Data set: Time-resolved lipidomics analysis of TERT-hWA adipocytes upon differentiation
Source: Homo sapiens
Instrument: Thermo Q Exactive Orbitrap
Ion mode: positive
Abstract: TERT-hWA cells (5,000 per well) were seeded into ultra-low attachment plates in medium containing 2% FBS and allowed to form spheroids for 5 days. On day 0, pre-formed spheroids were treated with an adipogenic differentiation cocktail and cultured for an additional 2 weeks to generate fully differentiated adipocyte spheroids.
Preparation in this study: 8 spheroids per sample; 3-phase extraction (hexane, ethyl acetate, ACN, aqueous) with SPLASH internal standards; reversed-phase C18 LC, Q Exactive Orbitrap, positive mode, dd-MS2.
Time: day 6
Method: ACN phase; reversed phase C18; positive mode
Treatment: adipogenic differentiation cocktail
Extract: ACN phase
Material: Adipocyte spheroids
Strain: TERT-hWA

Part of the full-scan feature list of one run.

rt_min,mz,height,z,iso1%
3.98,384.3114,9.0e4,-,-
3.98,440.8698,8.2e4,-,-
3.98,344.3165,8.1e4,-,-
3.98,359.2543,7.1e4,-,-
3.98,508.8575,5.6e4,-,-
3.98,492.8850,5.1e4,-,-
3.98,284.2070,3.4e4,-,-
3.98,514.8762,3.3e4,-,-
3.98,510.8149,2.9e4,-,-
3.98,566.8145,2.9e4,-,-
3.98,295.1522,2.7e4,-,-
3.98,309.2834,2.5e4,-,-
3.98,357.2038,2.4e4,-,-
3.98,260.1496,2.3e4,-,-
4.03,478.4395,7.8e4,-,-
4.03,408.2606,5.7e4,-,-
4.03,432.7987,3.6e4,-,-
4.03,307.8571,3.5e4,-,-
4.03,444.3238,3.0e4,-,-
4.03,355.2817,3.0e4,-,-
4.03,261.2216,2.9e4,-,-
4.03,644.8323,2.8e4,-,-
4.08,373.2381,1.2e5,-,-
4.08,447.2491,1.2e5,-,-
4.08,425.2673,1.0e5,-,-
4.08,292.8637,6.1e4,-,-
4.08,299.2584,4.6e4,-,-
4.08,676.4554,4.4e4,-,-
4.08,385.8734,3.4e4,-,-
4.08,320.2797,3.4e4,-,-
4.08,323.1902,2.7e4,-,-
4.12,650.4402,1.0e5,1,36
4.12,416.8131,5.5e4,-,-
4.12,306.1916,3.2e4,-,-
4.17,385.1543,2.8e4,-,-
4.17,308.2072,2.3e4,-,-
4.21,290.8669,1.4e5,-,-
4.21,356.3527,4.7e4,-,-
4.21,422.3480,3.0e4,-,-
4.25,389.2093,8.3e4,-,-
4.25,275.2374,4.1e4,-,-
4.25,538.8002,2.7e4,-,-
4.30,524.4526,3.5e4,-,-
4.30,378.3349,3.0e4,-,-
4.30,428.3741,2.9e4,-,-
4.35,376.3190,5.9e4,-,-
4.35,354.3368,5.8e4,-,-
4.35,399.3946,5.1e4,-,-
4.35,294.2642,2.6e4,-,-
4.39,330.3005,5.6e4,-,-
4.39,444.4051,3.8e4,-,-
4.39,564.8147,2.5e4,-,-
4.43,427.3900,1.4e5,-,-
4.43,358.3319,8.1e4,-,-
4.43,352.2334,3.0e4,-,-
4.43,330.2281,2.5e4,-,-
4.48,441.3005,8.4e4,-,-
4.48,285.0639,2.2e4,-,-
4.52,485.3268,1.5e5,-,-
4.52,391.3418,8.3e4,-,-
4.52,280.0970,2.5e4,-,-
4.57,310.9131,2.6e4,-,-
4.57,288.2535,2.2e4,-,-
4.61,425.3057,7.8e4,-,-
4.61,262.2532,3.6e4,-,-
4.61,404.8199,2.7e4,-,-
4.61,261.2216,2.5e4,-,-
4.66,486.3587,3.6e4,-,-
4.66,328.2849,2.9e4,-,-
4.66,283.2259,2.8e4,-,-
4.70,920.6891,1.2e5,-,-
4.70,347.3158,1.1e5,-,-
4.70,394.2939,4.3e4,-,-
4.70,622.7734,3.2e4,-,-
4.74,482.3252,6.8e4,-,-
4.79,876.6623,1.4e5,-,-
4.79,386.3265,1.1e5,-,-
4.79,592.4202,9.3e4,-,-
4.83,363.2532,1.3e5,1,26
4.83,325.2715,8.5e4,-,-
4.83,436.3670,5.7e4,-,-
4.83,430.4094,4.9e4,-,-
4.83,379.2821,4.3e4,-,-
4.83,495.8340,3.5e4,-,-
4.83,560.8725,2.7e4,-,-
4.88,563.0695,1.4e5,-,-
4.88,385.2353,8.4e4,-,-
4.88,407.3332,4.9e4,-,-
4.88,422.3039,3.9e4,-,-
4.88,292.2122,3.6e4,-,-
4.88,373.0698,3.1e4,-,-
4.88,332.2434,2.4e4,-,-
4.92,488.3743,4.5e4,-,-
4.92,427.8471,4.0e4,-,-
4.92,442.8275,3.5e4,-,-
4.92,450.3794,3.3e4,-,-
4.92,252.1811,3.3e4,-,-
4.92,276.2172,3.2e4,-,-
4.92,480.3895,3.1e4,-,-
4.92,269.1750,3.1e4,-,-
4.92,313.2357,2.8e4,-,-
4.97,533.7187,1.5e5,3,80
4.97,791.5604,1.3e5,2,107
4.97,479.3853,4.5e4,-,-
4.97,294.2641,2.9e4,-,-
5.01,385.3511,4.3e4,-,-
5.06,906.5736,4.5e4,-,-
5.06,955.4970,3.5e4,-,-
5.06,309.2043,3.4e4,-,-
5.06,427.2460,2.9e4,-,-
5.06,253.2163,2.8e4,-,-
5.10,429.4057,1.5e5,-,-
5.10,356.2796,9.7e4,-,-
5.10,927.5028,6.9e4,1,49
5.10,742.5683,4.9e4,-,-
5.10,406.2442,3.2e4,-,-
5.10,328.2485,2.9e4,-,-
5.15,340.3941,1.1e5,-,-
5.15,263.0819,6.1e4,-,-
5.15,406.3522,5.5e4,-,-
5.15,251.2007,3.7e4,-,-
5.15,271.2270,3.7e4,-,-
5.15,911.5289,3.5e4,-,-
5.15,337.3140,2.8e4,-,-
5.19,444.3235,5.1e4,-,-
5.19,327.3817,3.3e4,-,-
5.19,294.1914,3.3e4,-,-
5.24,358.8543,1.3e5,-,-
5.24,377.2691,7.5e4,-,-
5.24,339.2877,4.4e4,-,-
5.24,330.2640,3.5e4,-,-
5.24,514.8762,3.3e4,-,-
5.24,327.1416,3.0e4,-,-
5.24,310.9130,2.8e4,-,-
5.24,343.2843,2.7e4,-,-
5.28,317.3053,1.2e5,-,-
5.28,466.3296,8.5e4,-,-
5.28,399.2512,5.2e4,-,-
5.28,362.3266,4.8e4,-,-
5.28,654.5156,4.3e4,-,-
5.28,399.2666,4.2e4,-,-
5.28,365.2666,3.4e4,-,-
5.33,375.0668,3.8e4,-,-
5.37,311.2947,3.2e4,-,-
5.37,567.8928,3.1e4,-,-
5.42,362.3631,8.2e4,-,-
5.42,269.1749,3.5e4,-,-
5.42,276.1809,3.2e4,-,-
5.46,268.1546,3.8e4,-,-
5.46,322.2954,3.7e4,-,-
5.46,283.2261,3.3e4,-,-
5.46,554.7852,3.1e4,-,-
5.46,336.2019,3.1e4,-,-
5.46,330.1701,2.7e4,-,-
5.51,328.3212,1.3e5,-,-
5.51,819.5176,5.3e4,-,-
5.51,385.8735,3.9e4,-,-
5.51,388.2548,3.9e4,-,-
5.51,413.3041,3.4e4,-,-
5.51,357.3003,3.4e4,-,-
5.51,560.8719,3.3e4,-,-
5.51,332.8401,3.2e4,-,-
5.51,251.1641,3.0e4,-,-
5.55,473.3222,6.8e4,-,-
5.60,426.8421,1.2e5,-,-
5.60,479.3863,5.3e4,-,-
5.60,688.7627,3.0e4,-,-
5.60,413.2300,3.0e4,-,-
5.60,334.2952,2.9e4,-,-
5.64,391.2582,1.3e5,-,-
5.64,391.2638,1.0e5,-,-
5.64,871.5622,8.3e4,1,58
5.64,538.8004,4.3e4,-,-
5.64,391.3188,4.2e4,-,-
5.64,261.1488,3.9e4,-,-
5.64,464.3946,3.4e4,-,-
5.64,442.8272,3.1e4,-,-
5.64,330.3006,2.8e4,-,-
5.69,481.2547,5.7e4,-,-
5.69,413.2897,4.8e4,-,-
5.69,428.8389,4.6e4,-,-
5.69,502.4109,4.1e4,-,-
5.69,486.7977,3.8e4,-,-
5.69,298.3470,3.1e4,-,-
5.69,393.3770,2.8e4,-,-
5.73,436.3740,1.3e5,-,-
5.73,391.3112,1.3e5,-,-
5.73,478.3533,7.8e4,-,-
5.73,436.3676,6.9e4,-,-
5.73,350.2177,5.3e4,-,-
5.73,547.4103,5.1e4,-,-
5.73,468.8156,4.9e4,-,-
5.73,436.3029,4.7e4,-,-
5.73,390.2492,4.5e4,-,-
5.73,436.3829,3.9e4,-,-
5.73,524.3951,3.6e4,-,-
5.73,259.2058,3.5e4,-,-
5.73,252.9973,2.8e4,-,-
5.78,436.3999,1.4e5,-,-
5.78,533.3965,3.9e4,-,-
